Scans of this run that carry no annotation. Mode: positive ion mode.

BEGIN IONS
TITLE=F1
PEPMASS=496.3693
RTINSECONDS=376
97.066 14
104.106 33
121.097 14
122.069 18
139.077 16
179.111 13
181.023 22
184.072 100
222.112 12
222.938 21
227.099 18
240.923 12
255.123 12
313.175 14
313.256 14
314.271 13
314.945 13
323.225 14
332.387 21
357.168 16
478.329 14
494.360 13
END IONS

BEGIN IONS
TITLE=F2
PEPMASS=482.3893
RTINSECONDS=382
104.105 100
111.077 16
125.000 16
127.145 16
158.966 17
159.918 15
179.063 16
184.073 57
185.081 20
189.009 19
196.926 17
255.126 16
264.198 15
266.256 19
277.183 16
305.213 19
333.822 16
369.149 15
405.145 14
423.331 16
443.327 17
475.273 17
END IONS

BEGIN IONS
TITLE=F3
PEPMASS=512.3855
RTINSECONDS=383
113.057 14
181.085 16
235.059 14
252.147 22
258.126 20
278.905 17
293.162 14
322.270 17
333.811 17
353.178 16
353.263 18
359.836 14
389.827 15
399.155 16
409.267 26
411.254 18
420.882 15
435.319 16
453.284 100
454.291 32
455.284 15
493.211 16
END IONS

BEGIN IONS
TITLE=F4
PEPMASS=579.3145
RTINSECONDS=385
145.100 15
209.093 12
230.996 12
277.177 12
302.262 13
343.049 12
351.173 12
351.206 12
353.267 100
354.271 18
355.286 15
376.219 12
379.236 12
396.282 13
400.330 13
407.196 17
423.164 12
481.302 12
482.326 12
504.278 14
515.319 12
515.992 12
END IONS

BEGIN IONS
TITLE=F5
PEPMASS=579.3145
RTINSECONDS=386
133.024 5
137.057 6
149.020 5
177.035 6
232.012 6
249.001 9
265.154 5
341.057 11
341.269 6
353.268 100
354.271 9
354.328 7
355.277 11
360.275 6
395.265 7
413.254 5
430.194 6
439.874 6
461.295 5
478.312 5
481.818 6
489.801 5
END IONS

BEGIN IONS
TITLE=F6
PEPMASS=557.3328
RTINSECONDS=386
95.088 41
109.100 16
111.121 18
123.039 20
139.113 18
171.174 17
179.178 16
191.004 17
220.934 17
226.947 15
239.239 100
240.240 16
257.255 19
308.925 20
313.273 71
313.330 25
314.274 36
331.286 25
362.147 17
369.220 16
424.299 22
425.218 15
END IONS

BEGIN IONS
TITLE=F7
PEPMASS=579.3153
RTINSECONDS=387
95.051 13
123.043 14
133.028 13
146.971 16
181.047 13
194.998 16
230.992 23
231.993 13
251.234 13
277.145 15
293.094 13
304.914 14
315.235 14
341.051 20
353.264 100
375.296 16
395.269 14
449.264 13
464.312 13
543.292 12
545.194 13
577.261 13
END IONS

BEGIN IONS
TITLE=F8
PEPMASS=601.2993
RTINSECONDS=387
107.963 66
135.002 60
158.961 84
177.032 81
199.099 66
229.059 64
293.186 66
303.002 60
315.153 87
339.189 67
399.218 70
434.198 100
436.831 66
458.839 71
487.323 83
489.249 69
501.238 63
538.823 67
553.301 63
578.763 64
582.220 81
598.287 63
END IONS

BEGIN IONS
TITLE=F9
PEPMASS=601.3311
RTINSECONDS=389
128.947 63
135.007 64
155.107 100
157.087 77
222.112 84
255.125 70
262.921 60
288.914 91
311.110 64
359.839 74
381.143 80
405.224 66
420.832 64
425.248 64
440.832 71
515.361 79
516.853 67
543.346 66
545.309 61
547.063 74
565.362 64
599.391 64
END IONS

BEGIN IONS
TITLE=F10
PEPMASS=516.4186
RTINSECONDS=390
104.107 49
123.038 59
123.078 48
132.099 100
158.964 47
186.070 55
193.113 57
215.016 54
249.077 56
265.263 58
341.211 47
347.222 48
353.143 48
371.223 50
373.232 48
383.880 64
414.856 52
418.089 53
432.834 75
450.800 61
461.139 53
494.262 57
END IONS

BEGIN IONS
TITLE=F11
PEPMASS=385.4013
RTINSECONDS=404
128.980 8
137.054 5
157.015 7
202.996 8
203.961 7
205.014 10
212.946 5
241.943 9
260.908 6
267.263 6
283.266 12
310.717 6
312.960 10
323.110 7
323.164 5
324.326 100
325.328 33
326.322 6
326.359 8
327.183 8
327.928 8
341.851 5
END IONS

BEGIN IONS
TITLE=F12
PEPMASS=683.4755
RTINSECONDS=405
158.961 100
190.138 75
313.161 63
325.156 63
346.105 63
357.157 75
362.283 70
367.258 75
407.914 77
423.139 86
457.263 81
483.828 88
487.332 91
488.875 79
489.038 70
533.253 93
553.081 98
561.438 79
607.429 79
619.065 65
622.353 74
623.376 75
END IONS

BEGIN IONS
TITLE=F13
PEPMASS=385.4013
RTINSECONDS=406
121.061 10
133.104 15
139.145 9
154.949 10
155.179 10
157.102 9
161.101 9
169.045 11
187.092 9
258.039 15
260.079 16
262.876 13
266.967 10
275.125 12
282.944 12
286.925 9
323.707 10
324.326 100
325.324 10
326.333 12
345.052 9
352.852 12
END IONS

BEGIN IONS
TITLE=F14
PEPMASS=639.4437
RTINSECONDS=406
149.022 79
152.152 90
158.963 90
179.074 86
261.107 71
279.207 75
350.180 97
352.863 71
353.207 87
367.211 94
373.239 87
380.099 89
408.826 81
428.229 81
449.335 95
460.831 98
479.320 86
486.830 79
508.320 71
525.390 75
579.428 79
617.768 100
END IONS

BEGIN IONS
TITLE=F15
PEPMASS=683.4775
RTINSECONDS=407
125.978 51
179.071 74
282.105 66
317.131 66
331.067 53
332.245 47
355.976 51
371.273 72
393.181 79
415.225 71
492.591 49
507.382 54
515.841 53
519.168 61
523.285 100
537.184 50
539.151 75
541.529 58
566.788 58
602.788 62
607.257 71
651.242 64
END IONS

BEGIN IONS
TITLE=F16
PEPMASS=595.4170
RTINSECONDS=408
153.055 56
226.946 50
233.119 48
263.089 51
265.208 55
281.176 68
301.141 52
302.144 50
313.893 51
319.194 100
323.944 56
329.158 61
335.122 59
365.228 53
386.164 52
401.240 68
405.241 58
433.294 52
482.060 48
509.281 57
542.961 57
592.396 55
END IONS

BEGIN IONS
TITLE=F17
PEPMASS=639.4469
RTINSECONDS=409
174.133 83
195.098 79
282.924 76
291.216 84
292.222 71
300.203 81
315.185 78
329.129 100
335.136 86
337.205 73
351.216 81
363.143 76
365.167 98
370.886 68
411.212 78
425.249 78
466.312 81
480.846 70
485.260 95
526.746 89
533.312 71
541.816 73
END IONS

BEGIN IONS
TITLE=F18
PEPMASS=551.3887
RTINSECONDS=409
115.962 67
162.876 70
163.143 96
207.103 85
250.159 88
252.933 100
267.088 67
300.917 85
318.021 97
321.173 87
344.878 81
373.970 72
377.175 81
407.206 69
412.068 69
438.313 75
442.485 73
446.837 84
489.236 70
514.522 76
549.291 69
549.387 81
END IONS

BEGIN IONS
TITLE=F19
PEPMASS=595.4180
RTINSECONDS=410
121.035 78
155.026 67
158.963 90
167.032 78
178.994 77
197.068 74
261.185 81
279.128 94
279.158 64
301.132 100
304.886 78
312.315 64
317.113 83
324.876 77
335.121 80
343.970 100
389.182 77
403.220 72
424.207 72
467.275 70
474.912 90
530.861 81
END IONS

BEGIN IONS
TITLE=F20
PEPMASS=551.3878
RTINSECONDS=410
102.065 50
174.078 48
177.082 43
251.069 50
261.182 45
270.313 100
292.150 47
292.886 54
299.148 60
332.227 48
342.307 47
348.187 50
354.817 58
367.098 50
422.279 56
461.849 53
464.865 85
465.389 51
491.262 42
520.752 46
546.924 42
549.221 48
END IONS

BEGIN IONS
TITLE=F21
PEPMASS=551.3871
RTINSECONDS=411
135.003 62
203.143 60
223.125 67
239.087 67
251.151 78
262.920 75
269.104 87
270.313 87
281.079 62
283.148 90
291.053 62
292.157 82
321.912 82
339.239 77
390.262 60
405.312 65
407.837 81
438.208 62
454.505 78
469.114 76
515.185 66
549.389 100
END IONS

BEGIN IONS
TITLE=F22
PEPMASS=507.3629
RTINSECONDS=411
91.054 78
123.042 92
125.017 98
171.064 74
172.067 78
227.120 82
263.195 72
263.942 91
265.097 66
267.113 100
304.910 66
359.269 95
371.162 69
372.163 97
375.168 89
398.073 88
421.228 72
431.229 80
443.276 66
447.303 74
505.331 75
505.398 82
END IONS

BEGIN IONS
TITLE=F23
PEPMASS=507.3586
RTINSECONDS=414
125.097 72
158.966 62
208.037 58
220.942 93
258.890 79
259.169 79
293.145 76
297.100 87
322.902 69
323.145 59
347.185 65
347.255 77
377.152 65
381.206 79
394.800 79
401.168 69
405.225 65
414.828 62
424.888 100
444.849 63
446.370 62
473.188 86
END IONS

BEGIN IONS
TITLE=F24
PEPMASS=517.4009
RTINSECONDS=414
104.107 100
105.110 63
121.061 58
132.101 75
135.076 75
158.958 70
176.061 67
191.176 56
224.092 83
237.113 79
262.934 58
278.898 60
355.046 57
357.209 60
367.868 74
380.165 75
387.292 65
404.216 68
426.835 72
429.326 57
456.272 59
515.308 57
END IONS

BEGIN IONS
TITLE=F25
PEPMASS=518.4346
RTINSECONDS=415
104.107 100
104.918 44
107.963 36
132.101 58
219.132 39
235.101 40
236.097 33
239.984 41
268.123 32
276.180 40
280.993 40
296.199 42
303.872 34
314.870 38
341.299 32
363.298 38
386.082 37
389.095 48
403.860 33
432.267 38
450.285 35
488.809 32
END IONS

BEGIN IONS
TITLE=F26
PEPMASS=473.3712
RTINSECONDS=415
207.062 62
221.123 59
268.019 62
271.159 75
278.184 61
294.875 100
300.920 91
315.118 58
319.215 70
333.171 84
341.038 74
351.119 71
361.207 85
362.377 81
378.862 71
387.158 61
401.225 65
405.309 78
452.869 98
471.203 65
471.324 67
471.358 59
END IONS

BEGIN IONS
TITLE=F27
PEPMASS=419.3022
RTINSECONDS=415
111.040 100
139.075 69
165.094 59
209.011 68
233.076 75
245.139 75
247.121 61
253.916 78
263.076 66
273.227 60
294.902 55
295.148 71
296.857 64
301.908 62
303.151 64
303.886 51
305.122 55
313.833 54
331.176 58
334.091 58
362.199 53
362.949 54
END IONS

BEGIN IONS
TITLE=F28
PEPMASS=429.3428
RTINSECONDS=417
123.118 35
136.922 40
162.948 34
163.943 52
210.872 36
226.950 40
247.100 37
261.137 33
267.101 35
292.046 34
295.118 53
307.021 52
309.285 38
311.298 100
312.119 30
312.295 37
325.332 50
339.075 45
352.879 43
353.866 51
385.391 31
392.886 34
END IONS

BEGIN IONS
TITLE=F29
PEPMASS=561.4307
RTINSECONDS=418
152.119 77
220.928 75
249.116 100
267.131 66
288.922 92
289.223 75
312.190 75
312.865 95
319.145 72
331.978 92
348.184 98
359.180 82
364.210 77
387.277 67
390.901 74
391.236 72
395.288 69
404.421 75
407.200 71
423.770 67
504.300 74
559.334 69
END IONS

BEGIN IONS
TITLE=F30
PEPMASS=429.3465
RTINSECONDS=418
140.959 22
153.092 30
158.964 40
164.920 38
165.058 33
196.092 38
232.922 35
247.141 44
259.093 32
268.310 41
269.034 35
272.959 24
286.896 34
311.297 100
312.294 24
327.882 35
331.206 26
334.223 35
338.233 29
346.863 37
353.433 36
425.181 36
END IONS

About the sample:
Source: Acropora yongei
Instrument: maXis
Study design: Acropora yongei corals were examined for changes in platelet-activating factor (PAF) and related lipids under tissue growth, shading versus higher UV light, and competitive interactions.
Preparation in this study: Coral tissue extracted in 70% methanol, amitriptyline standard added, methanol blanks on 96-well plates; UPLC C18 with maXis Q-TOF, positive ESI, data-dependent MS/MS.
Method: C18 UPLC, positive ESI, maXis Q-TOF
Extract: 70% methanol
Material: coral tissue extract
Data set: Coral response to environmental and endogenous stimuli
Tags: coral, bleaching, growth, ontogeny
Accession: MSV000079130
